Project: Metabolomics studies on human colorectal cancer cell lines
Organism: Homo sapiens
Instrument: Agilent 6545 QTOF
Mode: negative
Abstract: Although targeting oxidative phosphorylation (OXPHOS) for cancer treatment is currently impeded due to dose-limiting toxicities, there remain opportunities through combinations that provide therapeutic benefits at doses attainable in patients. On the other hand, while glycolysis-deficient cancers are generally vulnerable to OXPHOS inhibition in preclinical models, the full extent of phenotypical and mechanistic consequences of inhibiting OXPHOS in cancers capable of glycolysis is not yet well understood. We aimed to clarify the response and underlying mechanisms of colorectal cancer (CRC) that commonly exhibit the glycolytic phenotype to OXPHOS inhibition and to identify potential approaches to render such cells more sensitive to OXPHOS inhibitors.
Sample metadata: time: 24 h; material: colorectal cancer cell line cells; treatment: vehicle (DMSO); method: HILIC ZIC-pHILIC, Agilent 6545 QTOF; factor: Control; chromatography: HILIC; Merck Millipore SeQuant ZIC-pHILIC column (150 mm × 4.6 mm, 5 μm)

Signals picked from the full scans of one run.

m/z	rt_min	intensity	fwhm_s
342.024	2.08	1.8e4	2
508.108	2.08	1.1e4	6
435.085	2.10	2.3e5	8
234.004	2.10	1.8e5	9
435.107	2.10	1.4e5	5
252.015	2.10	1.0e5	14
234.023	2.10	1.0e5	9
190.014	2.10	7.5e4	9
329.092	2.10	7.3e4	6
416.089	2.10	7.2e4	6
373.082	2.10	6.6e4	5
434.100	2.10	6.1e4	6
252.034	2.10	5.4e4	14
616.065	2.10	5.3e4	5
326.030	2.10	5.2e4	6
146.025	2.10	4.6e4	9
389.077	2.10	4.6e4	5
433.066	2.10	4.5e4	7
799.133	2.10	4.4e4	5
190.031	2.10	3.7e4	9
817.145	2.10	3.7e4	5
329.113	2.10	3.6e4	6
391.095	2.10	3.3e4	5
708.094	2.10	3.1e4	5
326.050	2.10	2.9e4	6
634.076	2.10	2.8e4	7
717.102	2.10	2.6e4	3
146.040	2.10	2.4e4	9
389.099	2.10	2.3e4	7
608.104	2.10	2.1e4	5
347.103	2.10	1.9e4	8
138.020	2.10	1.9e4	10
407.089	2.10	1.8e4	6
233.020	2.10	1.8e4	10
372.099	2.10	1.8e4	5
726.106	2.10	1.7e4	5
516.571	2.10	1.6e4	5
344.042	2.10	1.5e4	10
599.151	2.10	1.4e4	4
507.563	2.10	1.4e4	5
1016.132	2.10	1.4e4	4
617.165	2.10	1.4e4	6
298.036	2.10	1.3e4	5
164.035	2.10	1.3e4	11
477.733	2.10	1.3e4	5
652.088	2.10	1.3e4	7
708.596	2.10	1.2e4	5
390.107	2.10	1.2e4	5
347.124	2.10	1.2e4	9
547.080	2.10	1.1e4	5
517.568	2.10	1.1e4	3
835.157	2.10	1.1e4	6
189.030	2.10	1.1e4	8
417.075	2.11	9.1e5	5
508.063	2.12	2.1e4	6
560.874	2.12	1.3e4	70
252.998	2.13	2.4e4	15
417.096	2.57	2.8e4	7
131.013	2.84	1.4e4	49
352.076	2.95	1.1e4	50
866.502	3.13	1.1e4	3
473.281	3.21	5.1e4	23
465.303	3.21	4.3e4	23
865.505	3.21	3.0e4	16
473.304	3.21	2.6e4	20
465.326	3.21	2.0e4	7
865.559	3.23	2.0e4	14
883.532	3.25	7.3e4	23
812.541	3.25	2.6e4	37
857.517	3.25	2.5e4	26
474.285	3.25	1.7e4	23
915.594	3.25	1.5e4	22
885.547	3.26	9.5e4	23
909.547	3.26	5.1e4	25
881.518	3.26	3.1e4	23
911.560	3.26	2.9e4	23
861.548	3.27	1.3e5	24
863.563	3.27	1.0e5	29
833.518	3.27	5.7e4	25
887.561	3.27	4.8e4	26
859.532	3.27	3.6e4	23
747.516	3.27	3.5e4	31
907.532	3.27	1.7e4	23
897.585	3.27	1.4e4	29
893.564	3.27	1.4e4	26
699.496	3.27	1.3e4	36
835.533	3.28	1.2e5	27
834.528	3.28	6.8e4	35
760.513	3.28	3.7e4	40
895.574	3.28	2.3e4	24
655.420	3.28	1.4e4	22
855.500	3.28	1.1e4	22
786.527	3.29	3.9e4	37
869.561	3.29	2.9e4	30
814.557	3.29	2.8e4	41
775.544	3.29	2.4e4	34
807.499	3.29	2.2e4	28
773.532	3.29	1.6e4	30
807.541	3.29	1.4e4	32
813.545	3.29	1.2e4	39
788.544	3.30	2.6e5	41
767.540	3.30	3.3e4	42
810.527	3.30	2.7e4	41
867.544	3.30	2.6e4	32
473.399	3.30	1.2e4	30
738.508	3.30	1.1e4	39
844.585	3.31	3.0e4	41
646.612	3.31	1.9e4	30
872.605	3.31	1.2e4	39
673.482	3.31	1.1e4	36
816.571	3.32	4.3e4	46
700.525	3.32	2.4e4	47
870.581	3.32	2.3e4	32
762.519	3.32	2.2e4	34
838.551	3.32	1.4e4	37
815.560	3.32	1.4e4	43
529.461	3.32	1.2e4	24
535.518	3.32	1.1e4	34
536.505	3.34	1.1e5	32
746.510	3.34	4.0e4	34
750.540	3.34	3.0e4	43
866.549	3.34	2.9e4	34
722.510	3.34	2.9e4	36
772.531	3.34	1.9e4	30
761.529	3.34	1.8e4	55
339.199	3.34	1.6e4	49
896.588	3.34	1.4e4	28
562.502	3.34	1.3e4	38
892.574	3.34	1.3e4	32
748.526	3.35	5.5e4	34
774.540	3.35	4.5e4	34
868.565	3.35	3.3e4	35
894.581	3.35	1.8e4	33
802.566	3.35	1.7e4	39
563.548	3.35	1.3e4	36
620.597	3.35	1.3e4	31
875.609	3.35	1.2e4	46
740.524	3.35	1.1e4	39
818.556	3.36	6.8e4	41
776.554	3.36	2.6e4	38
720.495	3.36	1.8e4	32
840.546	3.36	1.6e4	35
717.521	3.36	1.0e4	47
846.585	3.37	8.7e4	43
766.536	3.37	7.6e4	42
848.599	3.37	6.0e4	45
538.519	3.37	2.7e4	31
842.569	3.37	2.5e4	43
325.183	3.37	2.5e4	53
745.554	3.37	1.9e4	49
701.529	3.37	1.4e4	43
832.578	3.37	1.2e4	43
874.613	3.38	2.0e4	42
716.551	3.38	1.6e4	45
728.554	3.38	1.4e4	45
820.569	3.39	1.6e5	45
806.573	3.39	2.1e4	43
648.627	3.39	2.0e4	32
281.267	3.39	1.9e4	39
726.540	3.39	1.3e4	44
874.653	3.39	1.2e4	40
724.522	3.39	1.2e4	43
794.554	3.40	3.8e4	48
714.501	3.40	1.7e4	34
327.232	3.40	1.5e4	30
792.542	3.41	7.1e4	44
744.552	3.41	4.1e4	45
714.543	3.41	2.2e4	43
716.517	3.41	2.2e4	46
698.552	3.41	1.5e4	35
311.186	3.41	1.4e4	14
742.538	3.43	4.7e4	41
826.674	3.43	1.2e4	42
283.263	3.44	4.2e4	35
281.247	3.44	3.7e4	38
311.168	3.44	2.9e4	49
283.282	3.44	2.1e4	35
325.204	3.46	1.3e4	20
255.232	3.49	3.1e4	39
255.251	3.49	1.6e4	38
764.554	3.53	6.7e4	60
279.159	3.54	1.3e4	22
473.304	3.54	1.2e4	10
765.565	3.57	3.4e4	57
323.148	3.57	2.2e4	26
295.154	3.57	1.2e4	19
323.171	3.57	1.1e4	26
763.559	3.58	1.2e5	59
293.175	3.60	1.4e5	22
293.196	3.61	7.4e4	20
309.190	3.61	2.0e4	24
271.118	3.62	1.8e4	16
309.169	3.63	4.0e4	26
244.137	3.63	1.7e4	20
221.154	3.64	1.7e4	26
230.986	3.69	1.2e4	132
417.094	3.71	1.3e4	4
329.191	3.80	1.2e4	27
209.094	3.84	1.5e4	20
417.095	3.87	1.4e4	5
61.999	3.92	1.3e4	74
61.989	3.94	2.6e4	74
242.176	4.10	1.1e5	24
766.534	4.10	2.5e4	6
766.566	4.10	1.9e4	6
242.193	4.12	5.5e4	23
243.179	4.14	1.8e4	24
417.096	4.27	1.6e4	18
239.139	4.31	1.3e4	74
228.160	4.34	3.5e4	16
235.170	4.34	2.1e4	14
228.178	4.34	1.8e4	15
981.995	4.36	8.3e5	707
341.159	4.36	5.2e4	14
341.181	4.36	2.5e4	15
297.170	4.37	1.6e5	14
297.191	4.37	8.3e4	14
303.165	4.50	1.0e4	9
303.144	4.51	2.2e4	7
241.144	4.52	4.8e4	5
214.144	4.52	3.4e4	7
241.162	4.52	2.2e4	6
214.162	4.52	1.9e4	7
237.124	4.53	7.9e4	14
237.143	4.53	4.0e4	14
289.129	4.53	1.5e4	5
417.096	4.54	1.5e4	11
211.097	4.55	1.1e4	9
120.040	4.79	1.3e4	748
116.907	4.81	1.3e5	106
118.904	4.81	1.3e5	106
119.050	4.81	9.2e4	795
116.921	4.82	6.5e4	108
120.914	4.82	2.1e4	106
118.918	4.85	6.6e4	106
120.901	4.88	4.4e4	106
119.036	5.14	1.7e5	814
196.028	5.38	1.2e4	5
252.015	5.86	1.3e4	56
435.084	6.11	1.7e4	97
417.096	6.12	1.5e4	43
283.264	6.73	1.2e4	67
996.011	6.78	4.5e4	68
417.095	6.86	1.6e4	11
135.971	6.88	1.0e4	45
311.168	7.04	1.6e4	67
352.076	7.07	1.5e4	75
471.942	7.08	1.3e4	51
248.974	7.09	1.2e7	675
325.184	7.10	1.4e4	76
249.994	7.12	1.8e5	342
1169.975	7.12	6.6e4	79
337.904	7.13	8.9e4	14
560.874	7.13	4.8e4	14
337.925	7.13	4.2e4	13
560.898	7.13	2.4e4	7
353.050	7.17	1.6e5	5
237.124	7.17	1.6e5	4
237.143	7.17	7.8e4	4
297.170	7.17	3.5e4	4
297.191	7.17	1.7e4	5
371.059	7.17	1.7e4	7
127.040	7.17	1.3e4	3
227.130	7.17	1.2e4	3
353.071	7.18	8.2e4	6
190.054	7.18	6.0e4	3
190.071	7.18	3.5e4	3
99.009	7.18	3.1e4	3
173.045	7.18	2.3e4	4
121.041	7.18	2.2e4	3
178.051	7.18	2.0e4	3
303.144	7.18	2.0e4	3
134.061	7.18	1.8e4	4
99.021	7.18	1.6e4	4
289.129	7.18	1.6e4	3
341.159	7.18	1.3e4	5
495.211	7.18	1.1e4	4
176.038	7.19	9.6e4	4
176.054	7.19	4.8e4	4
186.113	7.19	4.0e4	4
134.047	7.19	3.6e4	4
186.130	7.19	2.0e4	4
124.991	7.19	1.1e4	3
189.077	7.19	1.0e4	4
417.096	7.55	1.3e4	3
417.095	7.64	1.4e4	7
191.082	7.71	1.8e4	28
168.066	7.90	1.1e4	19
417.096	7.96	1.3e4	5
252.015	8.19	1.2e4	208
417.095	8.22	1.4e4	12
435.107	8.35	1.1e4	19
435.084	8.39	2.2e4	208
435.106	8.48	1.2e4	14
187.061	8.68	2.0e4	33
187.078	8.71	1.1e4	26
417.095	8.72	1.4e4	38
435.107	9.06	1.1e4	7
134.047	9.06	1.0e4	27
435.106	9.31	1.0e4	3
445.201	9.33	1.7e4	22
88.040	9.34	1.6e4	34
321.080	9.34	1.1e4	35
218.103	9.35	7.5e5	24
218.120	9.35	2.9e5	32
437.213	9.35	9.2e4	23
322.078	9.35	4.3e4	36
61.989	9.37	5.6e4	42
437.237	9.37	4.6e4	16
61.998	9.37	2.9e4	41
128.021	9.37	2.3e4	174
352.076	9.37	1.9e4	233
281.099	9.38	4.8e4	34
281.119	9.38	2.4e4	34
400.055	9.38	1.2e4	36
146.096	9.38	1.2e4	28
146.082	9.39	2.6e4	28
417.096	9.40	1.5e4	7
103.999	9.40	1.1e4	36
86.000	9.46	1.8e4	536
417.095	9.64	1.4e4	7
164.002	9.66	1.7e4	32
82.954	9.73	1.3e4	26
166.018	10.03	1.2e4	27
181.066	10.18	1.4e4	25
181.050	10.19	2.8e4	26
417.096	10.66	1.3e4	8
160.061	10.78	4.5e4	26
160.076	10.78	2.1e4	26
89.024	10.97	4.2e4	28
351.132	10.97	2.3e4	26
89.036	10.97	2.0e4	27
351.153	10.97	1.2e4	14
147.045	10.98	1.3e4	24
164.072	10.99	3.0e5	25
164.087	11.01	1.5e5	24
187.042	11.03	3.1e4	13
187.058	11.03	1.6e4	14
338.037	11.12	1.1e4	31
130.100	11.83	1.3e5	23
155.010	11.83	2.6e4	28
130.087	11.85	2.6e5	24
136.108	11.85	3.1e4	22
136.122	11.86	1.6e4	23
111.020	11.87	2.5e4	26
128.035	11.90	9.6e5	20
128.049	11.90	3.8e5	25
279.059	11.90	1.8e4	21
111.032	11.90	1.3e4	24
155.024	11.94	1.3e4	26
417.095	11.96	1.2e4	17
302.000	12.04	2.6e4	26
302.020	12.04	1.2e4	28
417.096	12.14	1.2e4	8
126.905	12.17	1.5e4	327
187.072	12.33	1.8e4	20
417.095	12.41	1.3e4	13
130.087	12.47	2.6e5	24
130.100	12.47	1.3e5	24
84.046	12.47	1.2e4	26
74.025	12.50	2.7e4	23
74.035	12.50	1.4e4	23
146.046	12.51	4.1e5	24
98.025	12.51	1.8e4	23
146.061	12.52	2.1e5	23
116.035	12.52	3.5e4	22
98.037	12.52	1.0e4	22
320.010	12.53	1.1e4	27
116.048	12.56	1.7e4	26
417.094	12.77	1.2e4	5
319.076	12.85	1.1e4	20
128.021	12.86	1.2e4	160
148.059	12.87	5.2e4	23
322.009	12.91	1.6e4	22
148.044	12.92	1.1e5	22
157.065	12.94	1.7e4	34
127.091	12.96	1.3e4	20
203.100	12.97	3.7e4	24
157.050	12.97	3.4e4	34
171.081	12.98	8.3e4	21
127.076	12.98	2.5e4	21
171.066	13.00	1.7e5	20
203.082	13.00	7.1e4	24
157.025	13.13	1.2e4	22
151.026	13.16	3.3e4	23
151.041	13.19	1.7e4	24
249.994	13.38	7.5e4	51
122.099	14.01	1.2e4	20
116.072	14.06	1.7e5	22
116.085	14.06	8.9e4	21
122.086	14.08	2.3e4	22
249.994	14.29	7.5e4	518
560.899	14.30	1.1e4	10
417.095	14.30	1.1e4	16
205.083	14.34	1.7e4	23
251.101	14.38	1.3e4	20
114.070	14.39	9.3e4	22
114.056	14.40	1.9e5	22
239.002	14.59	1.5e4	22
287.072	14.61	3.0e4	22
